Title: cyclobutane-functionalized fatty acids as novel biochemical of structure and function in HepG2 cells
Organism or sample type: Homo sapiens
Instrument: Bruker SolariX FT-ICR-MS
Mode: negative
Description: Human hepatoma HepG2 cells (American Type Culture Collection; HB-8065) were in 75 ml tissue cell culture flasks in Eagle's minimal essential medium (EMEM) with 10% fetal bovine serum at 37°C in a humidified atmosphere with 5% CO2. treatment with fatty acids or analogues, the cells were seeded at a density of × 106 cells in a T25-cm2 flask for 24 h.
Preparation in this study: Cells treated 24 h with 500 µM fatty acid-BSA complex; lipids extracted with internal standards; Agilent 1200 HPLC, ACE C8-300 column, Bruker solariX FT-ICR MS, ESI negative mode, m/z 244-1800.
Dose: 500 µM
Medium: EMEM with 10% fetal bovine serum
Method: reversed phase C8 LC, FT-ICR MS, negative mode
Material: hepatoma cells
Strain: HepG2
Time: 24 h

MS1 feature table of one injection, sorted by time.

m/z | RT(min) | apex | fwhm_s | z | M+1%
795.554 | 32.10 | 9.5e4 | 25 | - | -
806.572 | 32.11 | 1.1e5 | 14 | - | -
827.083 | 32.14 | 1.3e5 | 19 | - | -
459.196 | 32.14 | 6.5e4 | 7 | - | -
276.875 | 32.16 | 8.9e4 | 325 | - | -
815.542 | 32.22 | 1.1e5 | 11 | - | -
774.510 | 32.22 | 1.0e5 | 18 | - | -
671.068 | 32.23 | 1.3e5 | 77 | - | -
793.515 | 32.29 | 1.4e5 | 15 | - | -
766.521 | 32.38 | 1.2e5 | 10 | - | -
768.537 | 32.40 | 1.3e5 | 46 | - | -
718.523 | 32.40 | 8.4e4 | 7 | - | -
830.591 | 32.41 | 1.0e5 | 26 | - | -
742.522 | 32.43 | 1.0e5 | 19 | - | -
258.858 | 32.43 | 6.7e4 | 42 | - | -
981.097 | 32.44 | 1.0e5 | 19 | - | -
806.571 | 32.47 | 1.1e5 | 28 | - | -
830.549 | 32.50 | 1.2e5 | 11 | - | -
827.083 | 32.58 | 8.3e4 | 5 | - | -
776.544 | 32.61 | 8.8e4 | 6 | - | -
793.515 | 32.64 | 1.1e5 | 13 | - | -
854.568 | 32.73 | 1.3e5 | 81 | - | -
774.509 | 32.77 | 8.9e4 | 7 | - | -
827.082 | 32.80 | 7.7e4 | 10 | - | -
815.544 | 32.83 | 1.1e5 | 10 | - | -
718.524 | 32.83 | 9.7e4 | 21 | - | -
882.597 | 32.85 | 8.6e4 | 8 | - | -
830.591 | 32.88 | 1.0e5 | 8 | - | -
770.553 | 32.88 | 9.9e4 | 6 | - | -
804.558 | 32.92 | 1.2e5 | 10 | - | -
827.082 | 32.99 | 1.1e5 | 6 | - | -
774.510 | 32.99 | 8.5e4 | 6 | - | -
793.515 | 33.08 | 1.2e5 | 31 | - | -
647.918 | 33.14 | 6.1e4 | 5 | - | -
742.522 | 33.16 | 1.4e5 | 15 | - | -
830.591 | 33.16 | 1.3e5 | 10 | - | -
882.598 | 33.16 | 1.2e5 | 4 | - | -
258.858 | 33.16 | 6.8e4 | 40 | - | -
830.549 | 33.20 | 1.3e5 | 37 | - | -
776.507 | 33.22 | 8.8e4 | 6 | - | -
804.544 | 33.23 | 1.2e5 | 8 | - | -
806.573 | 33.25 | 9.6e4 | 4 | - | -
882.598 | 33.31 | 1.0e5 | 9 | - | -
459.196 | 33.37 | 8.1e4 | 6 | - | -
858.653 | 33.41 | 1.1e5 | 10 | - | -
830.591 | 33.41 | 1.0e5 | 15 | - | -
858.602 | 33.44 | 9.3e4 | 8 | - | -
671.067 | 33.49 | 1.2e5 | 9 | - | -
831.552 | 33.49 | 9.6e4 | 12 | - | -
830.549 | 33.53 | 1.3e5 | 7 | - | -
833.579 | 33.62 | 6.4e4 | 11 | - | -
852.552 | 33.77 | 8.4e4 | 10 | - | -
858.587 | 33.79 | 9.8e4 | 5 | - | -
804.558 | 33.80 | 8.7e4 | 10 | - | -
774.510 | 33.80 | 8.6e4 | 5 | - | -
794.551 | 33.83 | 8.8e4 | 13 | - | -
830.593 | 33.89 | 1.1e5 | 30 | - | -
858.602 | 33.95 | 1.3e5 | 11 | - | -
854.568 | 33.95 | 1.0e5 | 12 | - | -
806.572 | 33.97 | 1.1e5 | 49 | - | -
671.068 | 34.10 | 1.4e5 | 48 | - | -
776.544 | 34.13 | 8.4e4 | 8 | - | -
827.082 | 34.19 | 1.2e5 | 30 | - | -
804.545 | 34.20 | 1.1e5 | 5 | - | -
858.598 | 34.31 | 1.3e5 | 12 | - | -
258.858 | 34.31 | 6.4e4 | 20 | - | -
793.515 | 34.32 | 1.2e5 | 11 | - | -
854.568 | 34.34 | 1.0e5 | 16 | - | -
742.522 | 34.40 | 1.0e5 | 8 | - | -
882.598 | 34.44 | 1.1e5 | 8 | - | -
768.536 | 34.46 | 1.2e5 | 8 | - | -
804.558 | 34.49 | 1.2e5 | 5 | - | -
814.540 | 34.50 | 1.2e5 | 26 | - | -
748.552 | 34.50 | 1.0e5 | 22 | - | -
776.507 | 34.50 | 9.0e4 | 12 | - | -
459.196 | 34.56 | 8.4e4 | 6 | - | -
854.569 | 34.58 | 1.1e5 | 21 | - | -
671.068 | 34.62 | 1.5e5 | 8 | - | -
898.552 | 34.62 | 8.1e4 | 7 | - | -
742.523 | 34.70 | 9.6e4 | 7 | - | -
768.537 | 34.73 | 9.0e4 | 15 | - | -
766.521 | 34.74 | 1.3e5 | 20 | - | -
793.516 | 34.74 | 1.1e5 | 12 | - | -
830.591 | 34.80 | 1.2e5 | 28 | - | -
830.549 | 34.80 | 1.2e5 | 14 | - | -
981.098 | 34.82 | 1.0e5 | 11 | - | -
804.544 | 34.97 | 8.6e4 | 18 | - | -
768.537 | 34.98 | 9.3e4 | 22 | - | -
805.557 | 34.98 | 6.2e4 | 9 | - | -
882.598 | 35.10 | 9.3e4 | 6 | - | -
258.858 | 35.10 | 5.8e4 | 14 | - | -
742.522 | 35.13 | 1.1e5 | 21 | - | -
830.549 | 35.25 | 1.3e5 | 18 | - | -
671.067 | 35.25 | 1.0e5 | 11 | - | -
793.515 | 35.29 | 1.1e5 | 22 | - | -
794.551 | 35.36 | 9.4e4 | 5 | - | -
827.083 | 35.40 | 1.2e5 | 66 | - | -
648.107 | 35.41 | 7.2e4 | 8 | - | -
748.552 | 35.43 | 9.5e4 | 9 | - | -
671.067 | 35.43 | 7.2e4 | 9 | - | -
830.591 | 35.46 | 1.1e5 | 6 | - | -
768.537 | 35.47 | 8.8e4 | 10 | - | -
882.599 | 35.50 | 1.3e5 | 15 | - | -
858.602 | 35.53 | 8.2e4 | 8 | - | -
742.521 | 35.61 | 1.0e5 | 25 | - | -
830.549 | 35.64 | 1.2e5 | 44 | - | -
878.566 | 35.65 | 1.0e5 | 27 | - | -
258.858 | 35.65 | 5.0e4 | 7 | - | -
793.514 | 35.67 | 9.9e4 | 18 | - | -
671.068 | 35.91 | 1.3e5 | 30 | - | -
858.654 | 35.97 | 8.5e4 | 7 | - | -
830.591 | 35.98 | 8.9e4 | 7 | - | -
844.510 | 35.98 | 7.8e4 | 6 | - | -
882.597 | 36.04 | 1.1e5 | 21 | - | -
276.875 | 36.07 | 7.9e4 | 33 | - | -
981.098 | 36.09 | 1.2e5 | 10 | - | -
858.601 | 36.09 | 1.1e5 | 12 | - | -
878.567 | 36.18 | 9.9e4 | 9 | - | -
748.553 | 36.22 | 8.0e4 | 20 | - | -
858.588 | 36.24 | 8.0e4 | 7 | - | -
844.509 | 36.27 | 9.2e4 | 13 | - | -
768.537 | 36.30 | 9.5e4 | 11 | - | -
459.196 | 36.30 | 8.3e4 | 8 | - | -
804.545 | 36.36 | 1.3e5 | 17 | - | -
882.597 | 36.40 | 9.5e4 | 9 | - | -
858.655 | 36.45 | 1.4e5 | 9 | - | -
768.537 | 36.45 | 8.8e4 | 5 | - | -
814.540 | 36.46 | 9.4e4 | 5 | - | -
878.567 | 36.52 | 1.1e5 | 12 | - | -
814.540 | 36.62 | 8.3e4 | 10 | - | -
830.591 | 36.67 | 1.1e5 | 19 | - | -
671.068 | 36.68 | 1.2e5 | 49 | - | -
847.559 | 36.73 | 1.4e5 | 54 | - | -
882.596 | 36.77 | 1.2e5 | 7 | - | -
858.655 | 36.77 | 9.1e4 | 9 | - | -
748.551 | 36.86 | 8.8e4 | 6 | - | -
814.540 | 36.88 | 8.3e4 | 6 | - | -
882.600 | 36.98 | 1.1e5 | 11 | - | -
827.083 | 37.06 | 1.2e5 | 60 | - | -
814.539 | 37.06 | 9.1e4 | 10 | - | -
648.578 | 37.10 | 8.9e4 | 9 | - | -
276.875 | 37.12 | 8.7e4 | 61 | - | -
768.536 | 37.18 | 1.3e5 | 17 | - | -
830.549 | 37.22 | 1.2e5 | 20 | - | -
854.569 | 37.24 | 1.3e5 | 107 | - | -
778.531 | 37.25 | 1.4e5 | 8 | - | -
882.600 | 37.28 | 1.1e5 | 5 | - | -
830.591 | 37.31 | 1.0e5 | 9 | - | -
847.559 | 37.36 | 1.4e5 | 53 | - | -
766.521 | 37.51 | 8.5e4 | 7 | - | -
981.097 | 37.58 | 8.5e4 | 10 | - | -
858.602 | 37.61 | 1.0e5 | 7 | - | -
830.549 | 37.64 | 1.1e5 | 18 | - | -
898.554 | 37.68 | 7.6e4 | 4 | - | -
793.514 | 37.71 | 9.0e4 | 8 | - | -
766.521 | 37.74 | 7.3e4 | 4 | - | -
1422.887 | 37.77 | 1.3e5 | 19 | - | -
1448.897 | 37.89 | 1.2e5 | 7 | - | -
855.576 | 37.89 | 7.6e4 | 4 | - | -
671.068 | 37.91 | 1.1e5 | 8 | - | -
794.550 | 37.91 | 1.1e5 | 20 | - | -
778.531 | 37.97 | 1.3e5 | 107 | - | -
830.591 | 37.97 | 1.1e5 | 15 | - | -
858.655 | 37.98 | 1.4e5 | 21 | - | -
882.598 | 38.03 | 1.1e5 | 13 | - | -
804.545 | 38.06 | 1.0e5 | 9 | - | -
1396.876 | 38.06 | 9.4e4 | 7 | - | -
878.568 | 38.07 | 1.3e5 | 10 | - | -
807.576 | 38.07 | 9.3e4 | 5 | - | -
827.083 | 38.10 | 1.3e5 | 83 | - | -
742.523 | 38.10 | 1.0e5 | 21 | - | -
1423.892 | 38.12 | 9.6e4 | 12 | - | -
459.196 | 38.15 | 7.5e4 | 10 | - | -
830.591 | 38.16 | 9.1e4 | 9 | - | -
855.572 | 38.24 | 9.7e4 | 7 | - | -
776.507 | 38.25 | 9.7e4 | 5 | - | -
766.521 | 38.31 | 9.0e4 | 8 | - | -
858.654 | 38.33 | 1.3e5 | 10 | - | -
804.544 | 38.37 | 9.7e4 | 13 | - | -
276.875 | 38.37 | 8.1e4 | 141 | - | -
858.599 | 38.48 | 8.4e4 | 5 | - | -
671.068 | 38.51 | 1.4e5 | 126 | - | -
882.600 | 38.52 | 8.3e4 | 9 | - | -
879.572 | 38.54 | 9.2e4 | 11 | - | -
807.576 | 38.57 | 1.1e5 | 9 | - | -
847.559 | 38.68 | 1.3e5 | 30 | - | -
766.521 | 38.80 | 1.1e5 | 13 | - | -
748.551 | 38.85 | 8.3e4 | 18 | - | -
830.549 | 38.91 | 1.2e5 | 14 | - | -
898.552 | 38.92 | 9.5e4 | 10 | - | -
751.569 | 38.92 | 7.6e4 | 8 | - | -
804.548 | 38.95 | 8.3e4 | 8 | - | -
742.522 | 38.97 | 1.3e5 | 8 | - | -
1422.882 | 39.01 | 1.1e5 | 6 | - | -
898.554 | 39.04 | 1.3e5 | 8 | - | -
858.596 | 39.04 | 9.7e4 | 22 | - | -
807.574 | 39.10 | 9.1e4 | 10 | - | -
847.559 | 39.16 | 1.5e5 | 5 | - | -
1370.862 | 39.18 | 1.5e5 | 45 | - | -
844.509 | 39.25 | 1.1e5 | 23 | - | -
804.545 | 39.27 | 1.2e5 | 8 | - | -
858.656 | 39.27 | 1.1e5 | 23 | - | -
742.522 | 39.28 | 9.0e4 | 5 | - | -
981.099 | 39.30 | 1.3e5 | 26 | - | -
855.573 | 39.31 | 1.0e5 | 15 | - | -
459.197 | 39.37 | 8.4e4 | 7 | - | -
830.549 | 39.39 | 1.2e5 | 13 | - | -
847.560 | 39.40 | 1.4e5 | 27 | - | -
768.537 | 39.45 | 7.8e4 | 10 | - | -
830.549 | 39.55 | 1.4e5 | 6 | - | -
855.571 | 39.55 | 8.3e4 | 13 | - | -
768.537 | 39.58 | 1.1e5 | 7 | - | -
898.553 | 39.64 | 1.4e5 | 26 | - | -
649.040 | 39.64 | 6.8e4 | 9 | - | -
858.654 | 39.66 | 1.1e5 | 8 | - | -
804.545 | 39.76 | 1.1e5 | 15 | - | -
898.554 | 39.78 | 1.2e5 | 5 | - | -
855.571 | 39.84 | 9.9e4 | 7 | - | -
807.575 | 39.85 | 1.1e5 | 9 | - | -
830.549 | 39.91 | 1.1e5 | 15 | - | -
768.536 | 39.91 | 8.0e4 | 13 | - | -
898.554 | 39.94 | 1.3e5 | 19 | - | -
858.601 | 39.94 | 7.6e4 | 10 | - | -
742.522 | 39.94 | 6.9e4 | 4 | - | -
794.551 | 39.99 | 8.6e4 | 6 | - | -
830.549 | 40.03 | 1.3e5 | 17 | - | -
844.510 | 40.05 | 1.4e5 | 50 | - | -
854.568 | 40.09 | 1.3e5 | 25 | 1 | 69
847.558 | 40.10 | 1.2e5 | 16 | - | -
742.523 | 40.16 | 1.1e5 | 8 | - | -
848.563 | 40.21 | 8.2e4 | 5 | - | -
778.531 | 40.22 | 1.1e5 | 17 | - | -
459.196 | 40.24 | 9.6e4 | 5 | - | -
807.574 | 40.31 | 1.1e5 | 44 | - | -
830.591 | 40.40 | 1.0e5 | 21 | - | -
793.514 | 40.42 | 8.1e4 | 13 | - | -
830.549 | 40.43 | 1.2e5 | 21 | - | -
766.521 | 40.43 | 1.2e5 | 8 | - | -
276.875 | 40.43 | 6.5e4 | 8 | - | -
778.531 | 40.45 | 1.2e5 | 7 | - | -
1451.919 | 40.52 | 1.0e5 | 7 | - | -
794.549 | 40.52 | 9.8e4 | 7 | - | -
847.559 | 40.54 | 1.3e5 | 29 | - | -
981.097 | 40.55 | 8.8e4 | 12 | - | -
898.553 | 40.61 | 1.3e5 | 32 | - | -
804.559 | 40.63 | 1.1e5 | 14 | - | -
778.532 | 40.64 | 1.3e5 | 5 | - | -
1399.891 | 40.69 | 1.1e5 | 13 | - | -
671.068 | 40.73 | 1.3e5 | 38 | - | -
855.571 | 40.75 | 9.3e4 | 15 | - | -
794.551 | 40.76 | 8.2e4 | 9 | - | -
858.603 | 40.79 | 1.1e5 | 9 | - | -
459.196 | 40.81 | 9.5e4 | 16 | - | -
778.531 | 40.82 | 1.1e5 | 37 | - | -
1426.908 | 40.84 | 9.4e4 | 8 | - | -
898.553 | 40.99 | 1.2e5 | 7 | - | -
768.536 | 41.02 | 8.8e4 | 16 | - | -
844.509 | 41.23 | 1.1e5 | 11 | - | -
858.655 | 41.24 | 1.1e5 | 11 | - | -
981.098 | 41.29 | 1.0e5 | 5 | - | -
898.553 | 41.31 | 1.2e5 | 63 | - | -
847.558 | 41.33 | 1.2e5 | 22 | - | -
671.068 | 41.34 | 1.4e5 | 26 | - | -
276.875 | 41.45 | 7.1e4 | 10 | - | -
858.597 | 41.49 | 7.6e4 | 7 | - | -
847.558 | 41.51 | 1.0e5 | 9 | - | -
778.530 | 41.51 | 9.4e4 | 8 | - | -
844.510 | 41.52 | 1.2e5 | 24 | - | -
747.548 | 41.60 | 1.3e5 | 25 | - | -
804.544 | 41.60 | 7.6e4 | 8 | - | -
742.522 | 41.63 | 8.9e4 | 7 | - | -
981.099 | 41.70 | 1.0e5 | 6 | - | -
830.549 | 41.73 | 1.2e5 | 7 | - | -
847.558 | 41.75 | 9.9e4 | 14 | - | -
1450.918 | 41.79 | 1.2e5 | 10 | - | -
804.545 | 41.79 | 1.1e5 | 6 | - | -
830.591 | 41.87 | 1.1e5 | 10 | - | -
804.541 | 41.91 | 9.6e4 | 5 | - | -
844.510 | 41.93 | 1.4e5 | 27 | - | -
778.531 | 41.93 | 1.0e5 | 22 | - | -
858.601 | 41.94 | 1.0e5 | 12 | - | -
742.523 | 41.94 | 8.6e4 | 22 | - | -
859.602 | 41.97 | 9.0e4 | 8 | - | -
459.196 | 42.05 | 8.0e4 | 13 | - | -
747.548 | 42.09 | 1.4e5 | 50 | - | -
804.558 | 42.14 | 1.0e5 | 8 | - | -
981.099 | 42.14 | 9.7e4 | 22 | - | -
847.558 | 42.15 | 1.1e5 | 10 | - | -
793.515 | 42.23 | 1.2e5 | 10 | - | -
830.549 | 42.30 | 1.1e5 | 21 | - | -
1373.878 | 42.39 | 1.4e5 | 20 | - | -
899.557 | 42.39 | 8.1e4 | 8 | - | -
804.558 | 42.48 | 8.5e4 | 6 | - | -
778.531 | 42.49 | 1.4e5 | 51 | - | -
981.099 | 42.55 | 1.0e5 | 9 | - | -
870.524 | 42.72 | 9.4e4 | 8 | - | -
830.547 | 42.72 | 8.4e4 | 4 | - | -
276.875 | 42.72 | 7.6e4 | 31 | - | -
844.510 | 42.76 | 1.2e5 | 24 | - | -
855.570 | 42.76 | 8.4e4 | 9 | - | -
459.196 | 42.76 | 7.0e4 | 13 | - | -
649.414 | 42.79 | 7.4e4 | 9 | - | -
981.098 | 42.81 | 1.0e5 | 9 | - | -
766.521 | 42.84 | 1.2e5 | 26 | - | -
826.539 | 42.87 | 8.4e4 | 9 | - | -
898.553 | 42.88 | 1.3e5 | 14 | - | -
858.656 | 42.94 | 1.1e5 | 14 | - | -
1424.905 | 42.97 | 1.4e5 | 4 | - | -
1451.930 | 42.97 | 1.0e5 | 8 | - | -
747.549 | 43.00 | 1.0e5 | 13 | - | -
830.549 | 43.02 | 9.1e4 | 5 | - | -
804.545 | 43.03 | 9.9e4 | 9 | - | -
459.196 | 43.03 | 8.8e4 | 12 | - | -
844.511 | 43.05 | 1.1e5 | 10 | - | -
1399.894 | 43.06 | 1.3e5 | 15 | - | -
649.478 | 43.06 | 6.9e4 | 8 | - | -
855.572 | 43.15 | 9.2e4 | 6 | - | -
830.549 | 43.18 | 1.3e5 | 5 | - | -
830.591 | 43.18 | 8.9e4 | 7 | - | -
847.558 | 43.27 | 1.3e5 | 7 | - | -
742.522 | 43.33 | 1.1e5 | 25 | - | -
830.591 | 43.38 | 8.0e4 | 4 | - | -
1372.880 | 43.42 | 1.2e5 | 5 | - | -
1423.897 | 43.42 | 1.1e5 | 6 | - | -
766.520 | 43.42 | 9.2e4 | 13 | - | -
981.100 | 43.47 | 1.1e5 | 7 | - | -
1398.889 | 43.54 | 1.2e5 | 9 | - | -
830.550 | 43.57 | 1.2e5 | 4 | - | -
1372.878 | 43.58 | 1.2e5 | 5 | - | -
459.196 | 43.58 | 1.1e5 | 13 | - | -
1423.902 | 43.66 | 1.1e5 | 4 | - | -
879.569 | 43.66 | 9.1e4 | 6 | - | -
1397.884 | 43.67 | 1.3e5 | 25 | - | -
847.559 | 43.72 | 1.1e5 | 22 | - | -
1372.878 | 43.75 | 1.1e5 | 6 | - | -
778.531 | 43.76 | 9.9e4 | 13 | - | -
649.074 | 43.76 | 7.0e4 | 7 | - | -
742.522 | 43.79 | 8.1e4 | 11 | - | -
1399.895 | 43.81 | 1.0e5 | 5 | - | -
844.509 | 43.88 | 1.1e5 | 7 | - | -
855.572 | 43.88 | 9.1e4 | 6 | - | -
898.554 | 43.91 | 1.3e5 | 39 | - | -
830.549 | 43.94 | 1.2e5 | 12 | - | -
830.591 | 43.94 | 9.5e4 | 17 | - | -
826.539 | 43.97 | 1.0e5 | 7 | - | -
981.099 | 44.02 | 1.1e5 | 28 | - | -
879.572 | 44.03 | 1.1e5 | 12 | - | -
778.532 | 44.03 | 1.0e5 | 15 | - | -
747.548 | 44.05 | 9.9e4 | 19 | - | -
742.522 | 44.05 | 9.2e4 | 11 | - | -
766.521 | 44.08 | 1.1e5 | 24 | - | -
844.509 | 44.14 | 1.2e5 | 24 | - | -
858.601 | 44.27 | 1.2e5 | 7 | - | -
276.875 | 44.33 | 6.6e4 | 18 | - | -
459.196 | 44.35 | 1.1e5 | 9 | - | -
855.572 | 44.41 | 9.5e4 | 15 | - | -
898.553 | 44.42 | 1.2e5 | 29 | - | -
1401.909 | 44.53 | 1.2e5 | 12 | - | -
804.544 | 44.53 | 9.6e4 | 9 | - | -
768.537 | 44.56 | 9.0e4 | 9 | - | -
459.196 | 44.57 | 8.0e4 | 13 | - | -
847.559 | 44.59 | 7.9e4 | 13 | - | -
747.548 | 44.65 | 1.3e5 | 18 | - | -
844.510 | 44.72 | 1.0e5 | 11 | - | -
847.559 | 44.77 | 9.0e4 | 9 | - | -
459.196 | 44.83 | 1.0e5 | 13 | - | -
778.531 | 44.92 | 1.2e5 | 12 | - | -
747.549 | 44.96 | 9.7e4 | 17 | - | -
898.553 | 45.10 | 1.3e5 | 19 | - | -
768.538 | 45.19 | 8.7e4 | 4 | - | -
855.572 | 45.20 | 9.4e4 | 21 | - | -
1453.937 | 45.21 | 1.5e5 | 40 | - | -
804.544 | 45.32 | 1.2e5 | 9 | - | -
858.597 | 45.35 | 8.2e4 | 4 | - | -
768.536 | 45.39 | 9.0e4 | 9 | - | -
858.655 | 45.41 | 9.4e4 | 15 | - | -
276.875 | 45.41 | 5.6e4 | 8 | - | -
898.554 | 45.42 | 1.1e5 | 7 | - | -
742.522 | 45.42 | 1.0e5 | 9 | - | -
870.524 | 45.45 | 9.5e4 | 6 | - | -
858.601 | 45.50 | 9.3e4 | 7 | - | -
878.567 | 45.51 | 1.3e5 | 13 | - | -
981.098 | 45.51 | 1.1e5 | 22 | - | -
826.537 | 45.51 | 9.7e4 | 6 | - | -
778.531 | 45.62 | 9.3e4 | 8 | - | -
766.521 | 45.63 | 1.4e5 | 78 | - | -
870.524 | 45.63 | 9.8e4 | 4 | - | -
459.196 | 45.63 | 8.4e4 | 15 | - | -
858.654 | 45.66 | 1.4e5 | 10 | - | -
858.601 | 45.71 | 1.1e5 | 7 | - | -
742.523 | 45.72 | 9.7e4 | 8 | - | -
844.510 | 45.75 | 8.8e4 | 4 | - | -
830.591 | 45.78 | 8.7e4 | 11 | - | -
648.963 | 45.87 | 7.2e4 | 6 | - | -
898.554 | 45.92 | 1.1e5 | 22 | - | -
742.522 | 45.95 | 1.1e5 | 9 | - | -
826.538 | 45.95 | 1.0e5 | 15 | - | -
778.531 | 45.95 | 1.0e5 | 14 | - | -
766.521 | 45.98 | 1.2e5 | 66 | - | -
1452.933 | 45.99 | 1.4e5 | 12 | - | -
